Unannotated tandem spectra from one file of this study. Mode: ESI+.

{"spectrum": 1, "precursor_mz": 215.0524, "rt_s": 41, "mz": [215.0526, 197.0425], "intensity": [1000, 99]}

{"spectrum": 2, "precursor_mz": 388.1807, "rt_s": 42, "mz": [388.1805], "intensity": [1000]}

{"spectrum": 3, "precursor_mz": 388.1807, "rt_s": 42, "mz": [96.8336, 72.7793, 72.7758, 101.2357, 269.2434, 142.6952, 50.1648, 154.6197], "intensity": [1000, 663, 382, 335, 324, 305, 292, 280]}

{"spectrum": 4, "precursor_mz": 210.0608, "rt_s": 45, "mz": [210.0608], "intensity": [1000]}

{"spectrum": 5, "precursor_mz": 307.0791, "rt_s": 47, "mz": [307.0790], "intensity": [1000]}

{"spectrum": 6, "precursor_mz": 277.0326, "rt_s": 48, "mz": [277.0322], "intensity": [1000]}

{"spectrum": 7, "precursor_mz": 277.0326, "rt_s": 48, "mz": [97.0290, 277.0338, 85.0290], "intensity": [1000, 777, 232]}

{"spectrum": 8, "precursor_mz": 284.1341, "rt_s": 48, "mz": [284.1339], "intensity": [1000]}

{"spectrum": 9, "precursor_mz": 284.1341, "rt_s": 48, "mz": [96.8362, 74.1273, 178.1801, 51.5618, 68.5035, 87.6732, 63.9243, 146.0827, 50.5000], "intensity": [1000, 835, 752, 714, 677, 676, 674, 616, 568]}

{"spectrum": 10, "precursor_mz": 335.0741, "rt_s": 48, "mz": [335.0739], "intensity": [1000]}

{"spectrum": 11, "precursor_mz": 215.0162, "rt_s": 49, "mz": [215.0162], "intensity": [1000]}

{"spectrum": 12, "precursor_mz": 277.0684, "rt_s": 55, "mz": [277.0685, 275.0737], "intensity": [1000, 16]}

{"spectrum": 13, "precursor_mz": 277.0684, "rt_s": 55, "mz": [277.0683, 97.0288, 143.0015, 106.0622, 64.0082, 139.9451, 50.9067, 185.0124, 51.9321], "intensity": [1000, 664, 293, 215, 190, 184, 182, 181, 150]}

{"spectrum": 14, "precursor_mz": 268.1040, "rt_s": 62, "mz": [268.1041], "intensity": [1000]}

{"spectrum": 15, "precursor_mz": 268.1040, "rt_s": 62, "mz": [136.0619, 268.1041], "intensity": [1000, 145]}

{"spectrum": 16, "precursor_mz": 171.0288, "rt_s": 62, "mz": [171.0287], "intensity": [1000]}

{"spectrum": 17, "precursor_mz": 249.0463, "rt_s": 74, "mz": [249.0456, 247.0424], "intensity": [1000, 57]}

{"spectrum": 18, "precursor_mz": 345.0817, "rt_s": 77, "mz": [345.0817], "intensity": [1000]}

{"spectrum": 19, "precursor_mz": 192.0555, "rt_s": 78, "mz": [192.0555], "intensity": [1000]}

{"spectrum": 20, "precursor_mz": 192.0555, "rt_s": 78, "mz": [119.0492, 57.0342, 112.1292, 85.0290], "intensity": [1000, 409, 324, 313]}

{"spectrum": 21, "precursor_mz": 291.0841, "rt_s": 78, "mz": [291.0841], "intensity": [1000]}

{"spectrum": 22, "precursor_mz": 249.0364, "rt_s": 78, "mz": [221.0507, 143.0190, 239.0609, 129.0033, 203.0405, 189.0244, 147.0137, 157.0349, 155.0189, 101.0091], "intensity": [1000, 474, 413, 403, 284, 280, 269, 182, 180, 139]}

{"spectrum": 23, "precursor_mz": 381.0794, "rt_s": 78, "mz": [381.0793], "intensity": [1000]}

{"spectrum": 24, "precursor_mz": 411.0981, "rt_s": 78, "mz": [411.0980], "intensity": [1000]}

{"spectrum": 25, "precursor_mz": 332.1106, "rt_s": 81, "mz": [332.1105], "intensity": [1000]}

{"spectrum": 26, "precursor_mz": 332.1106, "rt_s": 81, "mz": [332.1105, 108.0810, 152.0705, 131.1669, 92.8791, 271.2099, 270.0650], "intensity": [1000, 23, 23, 15, 14, 14, 13]}

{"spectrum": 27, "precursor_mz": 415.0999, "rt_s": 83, "mz": [411.0981, 415.0999, 412.1003, 413.0966], "intensity": [1000, 916, 275, 153]}

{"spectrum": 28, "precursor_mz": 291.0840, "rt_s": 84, "mz": [291.0840], "intensity": [1000]}

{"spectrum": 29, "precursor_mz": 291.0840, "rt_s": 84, "mz": [183.8214, 274.9992, 144.0202, 232.2826], "intensity": [1000, 741, 728, 680]}

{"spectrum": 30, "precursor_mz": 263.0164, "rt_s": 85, "mz": [263.0164], "intensity": [1000]}

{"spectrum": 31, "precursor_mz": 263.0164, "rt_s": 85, "mz": [217.0378, 58.9564, 149.9793, 210.1782, 126.0589, 116.1330], "intensity": [1000, 724, 686, 673, 669, 620]}

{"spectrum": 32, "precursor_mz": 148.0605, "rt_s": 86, "mz": [148.0605], "intensity": [1000]}

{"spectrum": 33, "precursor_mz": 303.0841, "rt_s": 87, "mz": [303.0840], "intensity": [1000]}

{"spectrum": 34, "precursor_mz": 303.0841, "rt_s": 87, "mz": [303.0836, 96.8334, 72.4857, 96.8400, 72.4900, 103.2886, 291.6897, 195.6461, 56.2500, 56.2768], "intensity": [1000, 210, 155, 108, 87, 60, 60, 57, 44, 44]}

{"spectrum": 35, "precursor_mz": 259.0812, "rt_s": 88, "mz": [259.0812], "intensity": [1000]}

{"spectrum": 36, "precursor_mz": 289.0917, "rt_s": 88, "mz": [289.0916], "intensity": [1000]}

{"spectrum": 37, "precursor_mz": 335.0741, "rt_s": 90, "mz": [335.0740, 331.0787], "intensity": [1000, 131]}

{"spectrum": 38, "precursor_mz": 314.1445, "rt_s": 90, "mz": [314.1445, 310.1493], "intensity": [1000, 13]}

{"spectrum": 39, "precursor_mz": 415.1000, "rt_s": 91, "mz": [415.0998], "intensity": [1000]}

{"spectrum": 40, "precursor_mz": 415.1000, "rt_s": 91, "mz": [415.0993, 72.9161, 266.8286, 67.0594], "intensity": [1000, 223, 80, 70]}

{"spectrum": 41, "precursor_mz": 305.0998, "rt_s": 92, "mz": [305.0997, 303.1047], "intensity": [1000, 54]}

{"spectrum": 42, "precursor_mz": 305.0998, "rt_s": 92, "mz": [223.7505, 72.0065, 65.9184], "intensity": [1000, 924, 862]}

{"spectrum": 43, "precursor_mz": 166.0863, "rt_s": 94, "mz": [166.0864], "intensity": [1000]}

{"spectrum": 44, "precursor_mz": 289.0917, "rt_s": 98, "mz": [289.0918], "intensity": [1000]}

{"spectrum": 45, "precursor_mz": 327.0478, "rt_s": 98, "mz": [327.0478], "intensity": [1000]}

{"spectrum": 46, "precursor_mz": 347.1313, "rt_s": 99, "mz": [347.1313], "intensity": [1000]}

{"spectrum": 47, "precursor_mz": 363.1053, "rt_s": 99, "mz": [363.1053], "intensity": [1000]}

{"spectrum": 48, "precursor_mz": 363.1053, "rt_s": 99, "mz": [363.1049, 96.8379, 91.7795, 74.1351, 74.1389, 165.0546, 134.6992, 249.4999, 77.1732, 116.4920], "intensity": [1000, 42, 31, 30, 27, 27, 27, 27, 27, 26]}

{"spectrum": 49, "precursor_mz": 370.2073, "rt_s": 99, "mz": [370.2073], "intensity": [1000]}

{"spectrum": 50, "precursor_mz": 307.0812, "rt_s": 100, "mz": [307.0814], "intensity": [1000]}

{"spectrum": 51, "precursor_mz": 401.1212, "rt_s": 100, "mz": [401.1211], "intensity": [1000]}

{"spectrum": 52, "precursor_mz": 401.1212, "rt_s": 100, "mz": [401.1216, 230.8021, 163.8691, 214.2089, 89.9439], "intensity": [1000, 63, 62, 55, 49]}

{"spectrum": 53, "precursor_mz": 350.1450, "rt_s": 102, "mz": [350.1447], "intensity": [1000]}

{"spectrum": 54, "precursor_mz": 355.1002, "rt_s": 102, "mz": [355.1001], "intensity": [1000]}

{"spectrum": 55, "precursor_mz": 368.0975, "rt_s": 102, "mz": [368.0975], "intensity": [1000]}

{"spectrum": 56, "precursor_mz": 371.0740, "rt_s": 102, "mz": [371.0739], "intensity": [1000]}

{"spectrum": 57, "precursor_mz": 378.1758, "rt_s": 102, "mz": [378.1758], "intensity": [1000]}

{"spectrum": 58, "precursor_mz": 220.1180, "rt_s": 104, "mz": [220.1180], "intensity": [1000]}

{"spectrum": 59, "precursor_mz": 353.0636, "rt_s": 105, "mz": [353.0637], "intensity": [1000]}

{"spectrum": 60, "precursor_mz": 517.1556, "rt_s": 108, "mz": [517.1557], "intensity": [1000]}

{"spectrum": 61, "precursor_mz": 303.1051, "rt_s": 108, "mz": [303.1051], "intensity": [1000]}

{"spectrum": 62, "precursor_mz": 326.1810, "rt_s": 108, "mz": [326.1810], "intensity": [1000]}

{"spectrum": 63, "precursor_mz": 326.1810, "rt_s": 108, "mz": [317.3789, 317.9050, 190.8637, 121.8407], "intensity": [1000, 917, 869, 824]}

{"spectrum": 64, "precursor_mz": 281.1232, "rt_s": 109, "mz": [281.1233], "intensity": [1000]}

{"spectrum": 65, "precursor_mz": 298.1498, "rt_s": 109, "mz": [298.1499], "intensity": [1000]}

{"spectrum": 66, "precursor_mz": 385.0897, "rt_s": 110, "mz": [385.0896], "intensity": [1000]}

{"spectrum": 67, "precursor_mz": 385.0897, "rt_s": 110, "mz": [385.0898, 276.8866, 71.9827, 274.0747, 50.0138], "intensity": [1000, 208, 144, 138, 118]}

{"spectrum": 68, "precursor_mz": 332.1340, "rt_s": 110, "mz": [332.1340, 331.1367], "intensity": [1000, 22]}

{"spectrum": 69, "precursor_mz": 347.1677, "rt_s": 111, "mz": [347.1677], "intensity": [1000]}

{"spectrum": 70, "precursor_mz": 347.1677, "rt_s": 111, "mz": [347.1678, 203.0533, 131.8364, 70.0041, 195.1424, 162.8672], "intensity": [1000, 26, 10, 10, 9, 8]}

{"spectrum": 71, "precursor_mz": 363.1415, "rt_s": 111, "mz": [360.1500, 363.1415, 361.1532], "intensity": [1000, 333, 136]}

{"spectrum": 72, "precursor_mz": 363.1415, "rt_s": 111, "mz": [363.1414, 197.8324, 85.0285, 210.1798, 190.8638], "intensity": [1000, 46, 38, 33, 32]}

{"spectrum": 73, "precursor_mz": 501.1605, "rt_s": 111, "mz": [501.1604], "intensity": [1000]}

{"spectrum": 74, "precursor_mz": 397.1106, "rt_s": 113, "mz": [397.1108], "intensity": [1000]}

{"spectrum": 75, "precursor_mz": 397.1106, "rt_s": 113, "mz": [397.1103, 277.0001, 242.0330, 217.7537, 207.7589], "intensity": [1000, 24, 13, 11, 11]}

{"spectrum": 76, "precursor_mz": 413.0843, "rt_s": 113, "mz": [413.0845], "intensity": [1000]}

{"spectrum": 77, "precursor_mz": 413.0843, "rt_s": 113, "mz": [413.0844, 388.3195, 64.9638, 72.0068], "intensity": [1000, 39, 37, 35]}

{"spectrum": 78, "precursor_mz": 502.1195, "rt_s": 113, "mz": [502.1195], "intensity": [1000]}

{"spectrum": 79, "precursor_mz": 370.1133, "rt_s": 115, "mz": [370.1133], "intensity": [1000]}

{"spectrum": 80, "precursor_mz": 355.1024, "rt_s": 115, "mz": [355.1025], "intensity": [1000]}

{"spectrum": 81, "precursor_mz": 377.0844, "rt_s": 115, "mz": [377.0843, 373.0904], "intensity": [1000, 19]}

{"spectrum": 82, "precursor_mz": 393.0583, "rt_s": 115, "mz": [393.0583], "intensity": [1000]}

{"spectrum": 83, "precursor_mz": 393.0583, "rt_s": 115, "mz": [393.0564, 74.1496, 96.8385, 51.5568, 72.7680, 60.5074, 106.6271, 96.8331, 53.2975, 50.6642], "intensity": [1000, 236, 205, 173, 165, 163, 158, 150, 146, 139]}

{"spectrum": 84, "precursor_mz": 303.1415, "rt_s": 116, "mz": [303.1415], "intensity": [1000]}

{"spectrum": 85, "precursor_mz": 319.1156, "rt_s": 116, "mz": [319.1155, 317.1210], "intensity": [1000, 24]}

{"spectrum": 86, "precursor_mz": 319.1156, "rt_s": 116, "mz": [319.1144, 96.8377, 72.8121, 113.2655, 72.8089, 136.1414, 74.2059, 85.5522, 52.7761, 51.5563], "intensity": [1000, 538, 329, 185, 180, 173, 172, 158, 155, 152]}

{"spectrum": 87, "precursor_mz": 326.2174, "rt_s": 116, "mz": [326.2174], "intensity": [1000]}

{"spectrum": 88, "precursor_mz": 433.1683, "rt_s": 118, "mz": [433.1681], "intensity": [1000]}

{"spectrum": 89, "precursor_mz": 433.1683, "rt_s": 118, "mz": [433.1683, 96.8361, 182.6541, 74.1506, 70.7911, 61.8797, 50.3807, 90.7455, 61.7336], "intensity": [1000, 64, 37, 32, 29, 28, 28, 28, 27]}

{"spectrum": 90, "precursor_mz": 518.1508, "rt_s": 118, "mz": [518.1508], "intensity": [1000]}

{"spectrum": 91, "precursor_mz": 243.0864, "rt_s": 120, "mz": [243.0863], "intensity": [1000]}

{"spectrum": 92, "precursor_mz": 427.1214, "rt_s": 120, "mz": [427.1211], "intensity": [1000]}

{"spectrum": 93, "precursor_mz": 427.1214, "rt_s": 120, "mz": [427.1213, 73.3251, 96.8329, 96.8393, 189.4259, 130.7076, 110.4533], "intensity": [1000, 53, 48, 39, 20, 20, 18]}

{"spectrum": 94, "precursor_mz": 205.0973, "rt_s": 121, "mz": [205.0973], "intensity": [1000]}

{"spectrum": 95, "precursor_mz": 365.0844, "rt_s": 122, "mz": [365.0843], "intensity": [1000]}

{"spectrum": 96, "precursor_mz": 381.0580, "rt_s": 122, "mz": [381.0580], "intensity": [1000]}

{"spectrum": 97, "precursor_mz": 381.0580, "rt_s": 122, "mz": [302.1717, 270.1110, 174.8291], "intensity": [1000, 862, 820]}

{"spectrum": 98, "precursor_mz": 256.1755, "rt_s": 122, "mz": [256.1754], "intensity": [1000]}

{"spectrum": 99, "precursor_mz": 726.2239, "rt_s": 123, "mz": [726.2238], "intensity": [1000]}

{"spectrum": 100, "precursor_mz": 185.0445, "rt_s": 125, "mz": [185.0445, 181.0496], "intensity": [1000, 73]}
